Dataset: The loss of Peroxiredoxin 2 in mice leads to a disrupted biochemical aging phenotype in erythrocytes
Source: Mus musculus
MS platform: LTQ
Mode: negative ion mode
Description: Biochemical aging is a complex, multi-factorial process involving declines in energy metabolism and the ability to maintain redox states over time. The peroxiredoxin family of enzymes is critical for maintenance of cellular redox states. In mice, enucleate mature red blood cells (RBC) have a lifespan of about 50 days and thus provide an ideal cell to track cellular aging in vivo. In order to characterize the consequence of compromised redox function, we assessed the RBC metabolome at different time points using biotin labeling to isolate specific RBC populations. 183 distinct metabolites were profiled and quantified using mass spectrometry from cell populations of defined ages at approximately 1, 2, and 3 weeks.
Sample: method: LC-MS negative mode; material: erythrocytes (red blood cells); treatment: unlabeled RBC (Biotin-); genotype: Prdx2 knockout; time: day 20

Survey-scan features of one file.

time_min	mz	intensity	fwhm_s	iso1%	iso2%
5.72	641.6	1.1e4	2	-	-
5.72	642.4	8.4e3	4	-	-
5.72	343.3	7.4e3	9	-	-
5.72	474.5	7.1e3	10	-	-
5.72	267.3	6.9e3	4	-	-
5.72	693.3	6.0e3	5	-	-
5.72	326.5	5.7e3	5	-	-
5.72	863.3	5.6e3	6	50	-
5.72	806.5	5.2e3	3	-	-
5.72	690.3	5.0e3	2	-	-
5.72	358.2	4.2e3	4	-	-
5.72	626.0	4.1e3	10	-	-
5.72	682.4	3.8e3	6	-	-
5.72	803.5	3.7e3	2	-	-
5.72	737.0	3.4e3	3	-	-
5.72	509.1	3.2e3	2	-	-
5.72	458.6	2.7e3	3	-	-
5.73	647.7	1.4e4	20	-	-
5.73	817.6	1.1e4	2	-	-
5.73	506.7	1.0e4	4	-	-
5.73	502.3	7.5e3	2	-	-
5.73	503.5	6.1e3	3	-	-
5.73	471.5	5.9e3	3	-	-
5.73	340.4	5.5e3	5	-	-
5.73	883.4	5.4e3	2	-	-
5.73	383.5	4.7e3	4	-	-
5.73	302.4	3.9e3	5	-	-
5.73	202.3	3.8e3	3	-	-
5.73	609.5	3.0e3	4	-	-
5.73	891.2	2.6e3	3	-	-
5.74	369.4	1.1e4	4	-	-
5.74	327.3	1.1e4	5	-	-
5.74	393.4	9.6e3	4	-	-
5.74	564.5	8.4e3	12	-	-
5.74	178.3	7.4e3	3	-	-
5.74	276.3	6.1e3	2	-	-
5.74	706.9	4.8e3	3	-	-
5.74	142.3	4.7e3	5	-	-
5.74	632.6	4.6e3	9	-	-
5.74	456.5	4.4e3	4	-	-
